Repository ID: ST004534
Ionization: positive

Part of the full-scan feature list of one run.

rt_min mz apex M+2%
0.22 369.363 2.0e6 -
0.24 369.326 5.9e5 -
0.24 354.241 5.4e4 -
0.25 358.308 8.6e4 -
0.26 380.337 1.3e5 -
0.27 350.244 5.3e4 -
0.28 368.424 1.0e5 -
0.28 386.325 6.7e4 -
0.30 359.315 1.0e5 -
0.30 358.332 5.3e4 -
0.30 361.367 5.2e4 -
0.32 374.363 2.1e5 -
0.32 389.251 1.4e5 -
0.32 368.316 8.0e4 -
0.32 352.358 5.0e4 -
0.33 392.312 9.3e4 -
0.33 354.270 6.7e4 -
0.33 366.281 6.4e4 -
0.33 356.290 5.7e4 -
0.34 385.272 9.7e4 -
0.34 372.243 9.4e4 -
0.34 379.317 5.1e4 -
0.35 369.382 4.1e5 -
0.51 416.215 6.4e4 -
0.52 430.376 1.9e5 -
0.52 401.267 1.6e5 -
0.52 403.293 1.2e5 -
0.52 414.270 7.7e4 -
0.52 429.240 7.5e4 -
0.52 438.197 5.9e4 -
0.65 460.359 1.1e5 -
0.65 453.209 9.7e4 -
0.65 452.395 6.8e4 -
0.66 454.171 1.7e5 -
0.66 457.272 1.2e5 -
0.66 451.362 7.2e4 10
0.66 484.472 6.1e4 -
0.66 469.388 6.0e4 -
0.66 489.526 5.2e4 -
0.68 467.373 2.5e5 37
0.68 473.323 2.0e5 -
0.68 466.534 1.8e5 7
0.68 481.424 7.8e4 -
0.68 464.322 7.8e4 -
0.68 494.428 7.6e4 -
0.68 481.365 6.7e4 -
0.68 465.249 5.8e4 -
0.68 479.412 5.5e4 -
0.69 459.356 4.1e5 -
0.69 473.345 4.0e5 -
0.69 494.566 1.9e5 -
0.69 463.302 1.6e5 -
0.69 461.273 8.9e4 -
0.69 461.362 8.7e4 -
0.69 480.514 8.7e4 -
0.69 475.350 6.3e4 -
0.72 526.483 2.7e5 -
0.72 547.401 1.5e5 -
0.72 518.353 1.3e5 -
0.72 507.477 9.5e4 -
0.72 532.351 8.5e4 -
0.72 513.394 8.2e4 -
0.72 517.495 5.5e4 -
0.74 521.413 2.6e5 -
0.74 523.359 1.1e5 -
0.74 504.377 7.7e4 -
0.74 523.249 5.8e4 -
0.75 534.533 2.1e5 -
0.75 515.263 1.5e5 -
0.75 509.254 1.1e5 -
0.75 542.428 6.5e4 -
0.75 531.545 5.9e4 -
0.76 543.512 1.3e5 -
0.76 523.524 1.2e5 -
0.76 508.406 1.2e5 -
0.76 547.055 1.1e5 -
0.76 530.528 8.1e4 -
0.76 514.359 8.0e4 -
0.76 512.467 7.0e4 -
0.77 512.503 5.5e5 -
0.77 507.329 4.1e5 -
0.77 544.442 4.0e5 -
0.77 540.447 3.6e5 -
0.77 505.498 1.8e5 -
0.77 541.538 1.6e5 -
0.77 531.484 1.3e5 -
0.77 524.307 1.2e5 -
0.77 549.415 1.1e5 -
0.77 548.543 1.0e5 -
0.77 501.394 9.8e4 -
0.77 545.347 9.2e4 -
0.77 545.323 6.6e4 -
0.77 516.375 6.2e4 -
0.78 533.885 6.4e5 -
0.78 501.375 5.1e5 -
0.78 542.490 3.0e5 -
0.78 544.408 2.8e5 -
0.78 525.250 2.1e5 -
0.78 541.424 1.5e5 -
0.78 541.262 1.1e5 -
0.78 526.377 9.9e4 -
0.78 503.334 9.2e4 -
0.78 524.009 9.1e4 -
0.78 530.499 8.4e4 -
0.78 519.942 8.2e4 -
0.78 529.529 8.1e4 -
0.78 518.373 7.0e4 -
0.78 528.481 6.2e4 -
0.78 525.287 5.5e4 -
0.78 511.246 5.2e4 -
0.79 537.913 5.4e5 -
0.79 518.393 4.4e5 -
0.79 514.263 1.2e5 -
0.79 506.891 8.1e4 -
0.79 529.328 7.5e4 -
0.79 539.446 5.6e4 -
0.81 540.535 4.5e5 -
0.81 512.416 4.5e5 -
0.81 533.456 4.3e5 -
0.81 523.303 3.6e5 -
0.81 535.434 2.4e5 -
0.81 534.347 1.7e5 -
0.81 516.413 1.2e5 -
0.81 539.372 8.3e4 -
0.81 507.365 8.1e4 -
0.81 537.166 7.1e4 -
0.81 525.395 6.9e4 -
0.81 530.428 6.7e4 -
0.81 501.354 6.5e4 -
0.82 547.472 6.0e6 -
0.82 538.491 1.7e6 -
0.82 541.388 1.7e6 -
0.82 535.508 7.1e5 -
0.82 518.428 6.1e5 -
0.82 533.529 5.0e5 -
0.82 503.205 2.4e5 -
0.82 534.422 1.4e5 -
0.82 523.936 1.4e5 -
0.82 526.519 1.0e5 -
0.82 533.383 7.8e4 -
0.82 521.384 7.0e4 -
0.82 510.555 6.7e4 -
0.82 523.379 6.2e4 -
0.82 523.564 6.0e4 -
0.83 509.456 1.5e6 7
0.83 507.405 3.1e5 -
0.83 547.232 2.3e5 -
0.83 529.389 1.6e5 -
0.83 523.972 1.1e5 -
0.83 506.391 1.0e5 -
0.83 509.883 8.9e4 -
0.83 508.581 8.1e4 -
0.84 522.597 6.1e5 -
0.84 531.405 4.8e5 -
0.84 520.444 4.6e5 -
0.84 537.395 3.4e5 -
0.84 524.541 1.4e5 -
0.84 503.481 1.3e5 -
0.84 536.436 9.1e4 -
0.84 549.544 9.0e4 -
0.84 503.246 7.7e4 -
0.84 532.238 5.8e4 -
0.85 548.475 1.9e6 -
0.85 542.392 6.6e5 -
0.85 546.400 3.9e5 -
0.85 539.494 3.4e5 -
0.85 507.513 3.3e5 -
0.85 515.410 3.2e5 -
0.85 517.370 2.5e5 -
0.85 508.443 2.2e5 -
0.85 513.507 1.9e5 -
0.85 504.322 1.8e5 -
0.85 529.425 1.6e5 -
0.85 547.544 1.5e5 -
0.85 510.282 1.3e5 -
0.85 549.560 1.3e5 -
0.85 506.428 1.1e5 -
0.85 527.409 1.1e5 -
0.85 532.515 8.0e4 -
0.85 519.179 6.5e4 -
0.89 581.418 1.6e5 -
0.91 564.540 2.3e5 -
0.93 565.602 4.0e5 -
0.93 551.894 2.1e5 -
0.93 577.443 1.9e5 -
0.93 585.558 1.5e5 -
0.94 561.311 8.5e5 -
0.94 561.375 3.2e5 -
0.94 556.442 3.0e5 -
0.94 593.547 2.5e5 -
0.94 568.332 1.8e5 -
0.94 553.336 1.7e5 -
0.95 560.520 1.5e6 -
0.95 554.513 7.5e5 -
0.95 559.293 4.3e5 -
0.95 579.438 4.0e5 -
0.95 575.260 2.3e5 -
0.95 569.515 1.9e5 -
0.95 585.526 1.6e5 -
0.95 575.286 1.5e5 -
